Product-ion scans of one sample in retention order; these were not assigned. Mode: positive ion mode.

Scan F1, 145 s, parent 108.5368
m/z	Relative intensity
77.998	153
86.007	136
87.004	1000
95.009	136
96.008	247
98.018	89
101.889	64
105.013	98

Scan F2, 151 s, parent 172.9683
m/z	Relative intensity
86.977	116
97.007	185
122.017	69
126.918	107
130.038	83
149.028	116
150.014	1000
152.022	79
164.029	162

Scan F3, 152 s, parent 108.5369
m/z	Relative intensity
86.008	97
87.005	211
97.517	107
98.048	43
98.512	1000
98.839	72
104.524	65

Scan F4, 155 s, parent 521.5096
m/z	Relative intensity
229.085	107
247.932	81
259.073	84
261.112	100
299.903	107
339.822	81
339.933	172
387.831	126
403.177	91
482.797	87
497.967	91
498.495	1000
498.989	100
507.308	97
507.453	104
507.508	741
507.997	172
510.505	97

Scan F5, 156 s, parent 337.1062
m/z	Relative intensity
213.058	82
214.932	59
229.088	68
236.951	68
250.954	59
269.942	73
276.904	99
278.906	124
287.119	59
295.898	101
299.912	73
300.078	76
312.932	203
315.895	73
317.922	73
326.916	85
335.073	68
337.109	1000

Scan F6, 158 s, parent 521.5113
m/z	Relative intensity
95.011	135
180.973	127
201.052	156
219.007	131
229.049	127
338.965	148
388.344	131
396.048	156
424.882	160
426.509	207
452.416	143
455.854	139
471.950	143
498.494	570
507.403	131
507.499	1000
508.000	295
519.001	380

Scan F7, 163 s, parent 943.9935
m/z	Relative intensity
229.088	83
436.961	62
451.490	62
496.766	62
507.483	65
556.669	74
564.842	65
579.286	92
608.693	65
649.347	86
738.762	71
777.630	71
795.161	98
817.205	95
829.568	98
903.670	65
904.265	71
943.985	1000

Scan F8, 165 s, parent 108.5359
m/z	Relative intensity
76.995	688
87.004	438
96.009	1000
97.012	708
103.998	625

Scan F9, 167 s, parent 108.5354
m/z	Relative intensity
96.009	144
97.516	75
98.013	87
98.155	60
98.512	1000
105.015	90
106.518	102

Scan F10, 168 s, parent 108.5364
m/z	Relative intensity
87.003	1000
95.025	205
96.021	385
96.098	262
98.948	180
100.131	164

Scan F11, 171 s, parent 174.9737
m/z	Relative intensity
89.016	118
133.007	76
133.925	87
134.980	115
149.984	87
150.016	83
150.937	108
151.021	69
152.956	94
158.946	42
165.073	76
174.973	1000

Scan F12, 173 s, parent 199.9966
m/z	Relative intensity
155.023	97
156.968	108
158.006	215
158.974	149
162.986	115
167.042	139
169.073	118
173.047	94
175.973	326
176.017	149
176.974	424
178.114	122
178.977	198
179.029	90
181.986	118
185.050	94
194.057	111
199.996	1000

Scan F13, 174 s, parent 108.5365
m/z	Relative intensity
77.021	241
86.007	120
87.001	188
96.009	1000
98.015	241
99.013	152

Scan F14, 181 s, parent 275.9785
m/z	Relative intensity
136.002	114
170.963	156
191.105	118
198.931	355
213.924	346
216.946	261
222.938	166
229.089	161
231.003	213
233.066	142
233.917	114
234.950	1000
235.955	114
236.936	175
246.901	123
252.962	796
257.967	152
274.151	175

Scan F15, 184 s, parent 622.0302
m/z	Relative intensity
132.983	122
229.924	118
252.932	156
288.986	114
351.779	156
365.129	110
417.829	139
428.860	127
429.342	118
455.979	118
460.146	169
461.820	186
468.331	139
518.481	177
520.640	156
539.768	118
543.767	135
622.030	1000

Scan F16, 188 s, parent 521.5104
m/z	Relative intensity
152.025	104
230.926	99
259.103	143
360.850	113
364.854	122
395.351	110
395.483	164
406.859	104
451.483	102
484.235	102
490.001	167
498.456	143
498.496	585
498.995	158
499.491	116
507.499	1000
509.007	99
510.523	125

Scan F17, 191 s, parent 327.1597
m/z	Relative intensity
104.890	121
143.064	110
154.082	95
155.084	102
185.064	125
186.916	102
212.069	117
235.083	148
239.078	318
241.049	307
253.077	99
255.065	159
260.931	102
271.099	246
282.079	125
285.112	261
297.115	193
327.163	1000

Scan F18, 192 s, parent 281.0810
m/z	Relative intensity
153.136	117
201.050	57
215.885	87
215.932	74
236.887	87
236.960	57
246.934	90
249.011	84
251.024	94
251.909	120
264.273	53
270.922	74
273.102	120
278.969	114
281.082	1000

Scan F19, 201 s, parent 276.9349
m/z	Relative intensity
99.984	153
135.123	116
198.935	177
198.957	177
206.982	205
216.951	191
217.953	121
229.040	130
229.085	135
230.094	121
234.950	1000
237.932	140
252.960	284
253.009	209
254.026	140
261.943	135
268.949	200
274.028	158

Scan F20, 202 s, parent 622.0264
m/z	Relative intensity
247.930	122
267.949	54
381.140	61
390.844	72
404.830	56
413.982	61
428.794	70
446.863	58
486.800	61
500.812	75
500.855	61
503.129	86
521.741	58
539.975	110
549.980	56
551.521	63
559.964	91
622.031	1000

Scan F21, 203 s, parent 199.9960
m/z	Relative intensity
114.970	68
116.984	68
135.947	53
150.954	84
151.978	68
156.975	66
158.006	200
158.972	161
159.011	58
175.970	260
176.014	253
176.975	197
185.049	211
193.991	74
194.054	142
194.990	211
197.061	126
199.997	1000

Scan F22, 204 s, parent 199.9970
m/z	Relative intensity
106.990	103
108.039	103
140.957	263
157.051	165
157.963	112
158.005	339
158.964	138
175.974	179
176.011	634
176.940	152
176.985	518
178.983	112
179.047	147
184.960	156
188.055	147
193.979	94
194.990	94
199.996	1000

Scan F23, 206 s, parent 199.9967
m/z	Relative intensity
116.977	119
117.956	124
121.941	119
140.959	248
152.981	156
158.958	124
169.033	124
175.974	307
176.013	349
176.975	468
184.051	128
187.119	170
189.099	119
194.997	151
197.057	142
197.996	193
198.095	161
199.997	1000

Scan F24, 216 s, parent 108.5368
m/z	Relative intensity
87.002	785
94.012	387
95.012	172
96.011	1000
99.972	204
104.018	312
105.006	398

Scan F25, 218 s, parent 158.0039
m/z	Relative intensity
90.976	102
106.993	250
112.971	109
114.941	113
117.937	66
117.953	66
125.004	684
128.948	105
133.982	172
134.122	145
134.945	145
142.986	1000
145.945	117
145.990	98
158.005	203

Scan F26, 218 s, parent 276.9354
m/z	Relative intensity
137.098	107
169.934	110
188.971	110
198.927	165
199.924	85
209.961	114
211.986	143
214.971	177
216.965	232
229.994	110
234.953	1000
235.947	184
236.949	316
245.930	96
252.959	772
254.032	132
254.952	99
257.968	430

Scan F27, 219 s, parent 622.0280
m/z	Relative intensity
246.928	86
253.972	129
255.089	111
290.926	82
345.249	100
371.955	86
390.869	82
393.980	82
418.328	90
455.994	82
488.847	90
518.808	104
519.790	158
562.267	115
581.372	90
603.025	108
603.540	97
622.028	1000

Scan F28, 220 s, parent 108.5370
m/z	Relative intensity
87.003	710
88.022	1000
96.010	871
104.037	613

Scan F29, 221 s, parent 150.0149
m/z	Relative intensity
104.003	112
127.014	206
128.016	126
131.068	93
133.083	112
139.983	117
147.087	122
150.013	1000

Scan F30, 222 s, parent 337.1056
m/z	Relative intensity
118.996	52
149.041	55
183.988	71
212.764	81
214.020	66
265.270	118
276.907	176
281.080	68
292.955	66
294.920	192
295.915	66
308.902	100
312.918	121
314.926	66
316.095	60
317.931	89
327.108	76
337.106	1000

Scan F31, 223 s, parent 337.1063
m/z	Relative intensity
159.038	42
261.085	34
266.908	38
284.891	42
285.979	57
294.923	152
296.924	52
299.994	38
300.938	44
306.272	60
309.931	59
310.894	44
312.928	96
316.933	34
321.924	55
330.925	49
332.918	52
337.107	1000

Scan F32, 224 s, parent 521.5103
m/z	Relative intensity
118.077	154
309.061	114
378.806	132
401.130	140
402.821	149
402.914	110
409.942	123
442.500	123
444.811	132
448.857	110
453.447	118
498.497	1000
499.003	219
501.980	154
507.495	324
507.990	263
508.517	118
516.515	149

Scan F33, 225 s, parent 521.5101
m/z	Relative intensity
154.999	137
186.995	147
189.060	137
247.948	237
265.083	199
283.874	156
301.849	185
316.873	190
416.861	142
438.347	137
444.765	142
458.333	137
498.495	1000
498.969	166
499.484	137
507.504	991
507.997	346
509.507	137

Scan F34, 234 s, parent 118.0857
m/z	Relative intensity
106.499	100
108.515	118
109.704	151
115.501	177
118.088	1000

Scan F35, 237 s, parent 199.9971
m/z	Relative intensity
102.923	148
124.999	110
128.950	131
139.117	93
158.002	422
158.970	148
161.019	131
174.972	245
175.966	291
176.013	139
176.983	498
184.088	105
185.046	274
193.946	143
193.988	194
194.996	515
197.060	152
199.998	1000

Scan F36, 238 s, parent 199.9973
m/z	Relative intensity
133.073	125
154.128	112
157.970	125
158.003	310
159.010	116
167.040	151
167.084	125
175.972	142
176.014	379
176.979	319
178.973	159
181.989	177
184.962	155
185.051	405
185.159	125
188.049	134
198.056	121
199.997	1000

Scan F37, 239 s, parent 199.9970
m/z	Relative intensity
116.977	59
120.978	56
125.005	156
152.951	73
158.005	284
159.036	56
175.974	137
176.014	208
176.042	59
176.977	269
181.988	122
185.023	73
185.045	122
191.059	61
194.053	64
194.984	98
196.991	64
199.998	1000

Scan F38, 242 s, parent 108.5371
m/z	Relative intensity
79.007	157
87.004	370
96.011	1000
96.135	118
99.014	307

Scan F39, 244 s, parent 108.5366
m/z	Relative intensity
87.005	185
96.009	195
98.513	1000

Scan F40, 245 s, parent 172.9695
m/z	Relative intensity
102.962	72
122.020	98
132.003	398
135.944	83
142.981	94
148.020	120
150.015	1000
154.950	69
162.003	152
163.015	105
170.044	109

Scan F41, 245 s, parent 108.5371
m/z	Relative intensity
82.999	857
87.004	1000
90.889	486
90.948	514
95.012	771
96.011	800
98.018	1000
106.056	800

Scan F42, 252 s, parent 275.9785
m/z	Relative intensity
111.117	105
150.079	151
158.957	137
177.045	96
183.083	100
206.977	105
216.943	283
230.932	110
231.923	114
234.953	1000
236.944	110
248.016	169
251.996	128
252.962	457
257.961	237
264.945	110
270.974	169
275.980	210

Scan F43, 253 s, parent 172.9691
m/z	Relative intensity
84.960	148
86.020	57
122.019	186
131.012	91
132.004	167
133.854	46
140.031	110
144.938	118
150.015	1000
150.974	72
151.010	76
151.939	72
164.018	133
168.024	53
170.041	163

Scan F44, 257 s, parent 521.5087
m/z	Relative intensity
244.065	116
247.088	109
248.923	119
252.065	130
281.074	246
389.858	126
390.360	143
441.358	116
451.498	113
455.335	171
480.328	116
480.366	116
484.452	147
498.494	717
498.995	147
507.497	1000
509.998	232
519.011	328

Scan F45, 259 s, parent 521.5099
m/z	Relative intensity
265.086	135
331.929	135
339.025	142
388.820	112
395.459	112
413.008	115
425.052	123
428.801	115
451.984	119
453.934	108
462.686	108
483.060	108
498.497	412
498.993	177
502.550	108
504.929	104
507.499	1000
510.005	112

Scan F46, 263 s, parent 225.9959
m/z	Relative intensity
119.959	539
143.030	500
155.090	904
159.014	442
175.002	442
175.042	1000
179.956	442
184.961	461
186.068	711
187.038	961
189.798	577
196.059	442
200.059	481
201.964	615
210.994	673
213.052	539
216.062	519
217.938	558

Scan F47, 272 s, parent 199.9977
m/z	Relative intensity
106.992	195
158.002	183
158.970	251
167.037	167
168.965	191
174.971	112
175.913	112
176.008	267
176.030	143
176.980	753
180.086	135
184.945	127
185.196	127
189.051	139
193.980	167
194.989	430
197.047	131
199.999	1000

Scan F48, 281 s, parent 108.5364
m/z	Relative intensity
86.006	421
86.986	526
87.003	1000
93.013	597
95.033	562
96.011	386
106.039	474

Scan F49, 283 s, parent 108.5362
m/z	Relative intensity
86.008	349
87.005	1000
88.003	175
96.009	968
98.016	397
99.015	603

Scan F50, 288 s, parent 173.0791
m/z	Relative intensity
84.957	56
95.085	59
112.047	80
120.989	65
122.019	151
125.987	93
132.002	102
150.014	1000
169.077	65
170.047	117
173.080	247

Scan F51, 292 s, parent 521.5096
m/z	Relative intensity
245.935	151
259.105	215
299.906	171
360.948	151
395.485	483
413.946	176
439.941	151
446.830	151
451.501	166
462.778	166
479.400	210
490.010	244
498.502	678
498.705	171
498.999	522
507.500	1000
507.993	210
519.005	351

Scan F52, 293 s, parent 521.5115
m/z	Relative intensity
290.896	99
367.113	139
372.380	104
406.721	88
449.841	93
451.489	146
453.954	139
456.149	129
461.340	91
487.434	83
488.902	88
498.494	692
498.996	144
507.500	1000
507.999	366
509.997	172
519.005	146
519.028	104

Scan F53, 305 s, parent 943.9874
m/z	Relative intensity
442.990	104
519.699	71
530.345	90
562.711	93
570.306	101
635.229	134
678.223	90
686.213	75
688.390	78
701.741	127
743.736	97
755.424	75
792.680	82
795.298	108
804.889	131
841.841	82
920.332	183
943.987	1000

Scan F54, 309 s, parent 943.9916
m/z	Relative intensity
136.009	113
306.904	123
578.786	160
590.833	160
608.075	175
648.200	137
674.325	123
742.857	151
767.721	175
779.881	118
796.742	123
845.607	156
862.384	179
879.006	113
883.105	137
921.980	113
929.666	127
943.984	1000

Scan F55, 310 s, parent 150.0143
m/z	Relative intensity
93.062	125
104.008	90
105.037	69
126.973	80
126.992	138
131.085	76
132.003	138
136.041	111
143.001	62
146.020	97
150.016	1000

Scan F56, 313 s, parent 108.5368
m/z	Relative intensity
87.004	915
96.009	1000
104.035	134
105.002	207

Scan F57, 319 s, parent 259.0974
m/z	Relative intensity
184.054	34
185.058	48
189.056	54
201.056	29
202.033	32
202.064	28
205.051	52
213.057	30
217.052	95
217.091	58
227.073	102
229.050	225
230.053	41
234.950	36
243.072	38
244.076	49
252.954	97
259.099	1000

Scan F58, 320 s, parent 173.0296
m/z	Relative intensity
84.957	142
117.012	113
130.007	84
132.002	281
149.014	102
150.015	1000
156.962	80
161.028	95
170.047	117

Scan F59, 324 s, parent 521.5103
m/z	Relative intensity
118.980	154
195.016	144
195.055	159
260.911	149
263.284	164
339.939	174
348.983	154
370.369	149
395.480	204
395.951	214
426.484	144
431.486	149
436.841	194
448.847	164
498.496	363
507.497	1000
508.510	194
509.990	269

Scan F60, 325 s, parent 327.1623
m/z	Relative intensity
141.022	108
157.062	112
185.068	120
239.070	312
248.943	96
253.087	112
255.064	108
263.907	132
266.158	124
270.910	96
271.093	324
275.893	108
283.264	216
285.111	268
303.088	108
303.919	128
309.224	100
327.160	1000

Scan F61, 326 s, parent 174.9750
m/z	Relative intensity
93.070	60
113.968	97
115.005	75
130.042	67
131.083	97
135.947	105
148.047	90
149.013	60
150.007	41
152.201	142
153.066	79
156.001	52
156.983	131
157.999	86
170.043	195
170.955	82
171.064	64
174.972	1000

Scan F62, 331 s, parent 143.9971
m/z	Relative intensity
84.962	306
102.971	237
104.009	277
120.019	231
122.019	1000
124.955	98
132.014	98

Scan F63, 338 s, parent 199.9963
m/z	Relative intensity
136.941	97
158.969	420
165.998	101
175.976	272
176.014	128
176.982	358
177.987	97
180.098	163
180.973	128
181.079	117
185.053	109
188.050	89
193.937	82
194.050	117
195.988	89
196.963	121
197.054	121
199.999	1000

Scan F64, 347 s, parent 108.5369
m/z	Relative intensity
86.025	854
86.996	756
87.006	780
88.008	1000
88.019	756
96.013	756
97.009	634
97.948	268
104.036	561
105.014	683

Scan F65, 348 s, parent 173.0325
m/z	Relative intensity
104.011	115
115.977	75
122.017	75
132.005	63
132.906	154
148.017	67
149.017	119
149.947	87
150.013	1000
155.060	63
170.040	194
173.030	83

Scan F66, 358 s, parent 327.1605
m/z	Relative intensity
179.082	96
184.048	96
202.031	117
212.131	96
228.048	103
230.943	93
242.055	128
247.096	93
253.091	117
257.090	89
281.006	135
281.052	93
286.036	100
297.114	100
300.914	96
305.080	100
315.090	135
327.163	1000

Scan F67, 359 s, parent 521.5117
m/z	Relative intensity
248.919	126
265.086	151
395.487	147
424.200	144
431.487	126
442.487	186
451.477	228
453.836	137
457.326	126
461.031	130
498.492	1000
498.997	396
507.500	993
508.004	344
508.502	193
510.007	189
516.512	383
519.001	242

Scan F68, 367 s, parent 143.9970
m/z	Relative intensity
84.960	431
102.974	157
104.009	167
105.975	54
111.021	162
113.029	98
120.023	127
121.023	103
122.019	1000
125.985	74
137.973	93
143.997	328

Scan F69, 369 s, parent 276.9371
m/z	Relative intensity
180.951	128
193.978	122
198.959	179
211.983	219
213.926	256
229.996	1000
231.940	210
233.985	125
234.950	466
235.949	213
236.946	162
247.991	105
248.935	122
252.963	565
253.012	131
257.966	332
258.945	119
275.278	210

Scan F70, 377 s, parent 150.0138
m/z	Relative intensity
80.992	84
85.063	64
89.063	116
125.081	112
127.053	149
132.002	92
146.029	205
150.015	1000

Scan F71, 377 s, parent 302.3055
m/z	Relative intensity
88.075	78
170.997	78
178.963	95
194.911	57
199.074	71
202.954	118
248.936	61
256.953	57
259.096	98
263.907	57
268.892	112
281.080	128
282.902	95
283.227	84
286.311	91
290.034	115
290.113	95
302.309	1000

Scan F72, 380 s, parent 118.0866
m/z	Relative intensity
100.939	60
118.085	1000

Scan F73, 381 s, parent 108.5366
m/z	Relative intensity
87.001	144
98.510	1000

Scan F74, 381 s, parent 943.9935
m/z	Relative intensity
156.042	108
161.096	108
322.809	96
336.982	72
353.076	72
463.835	114
517.284	96
572.901	72
608.642	81
656.706	81
675.254	99
675.674	93
692.742	75
706.491	78
730.466	93
831.627	75
844.664	96
943.989	1000

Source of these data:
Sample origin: Citrus sinensis
Mass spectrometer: maXis 4G
Preparation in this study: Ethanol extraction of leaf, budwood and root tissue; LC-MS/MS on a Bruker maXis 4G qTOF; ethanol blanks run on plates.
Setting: orchard grove
Genotype: rootstock Swingle
Extract: ethanol
Strain: Hamlin scion
Material: Roots
Disease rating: 5
Health: Sick
Dataset: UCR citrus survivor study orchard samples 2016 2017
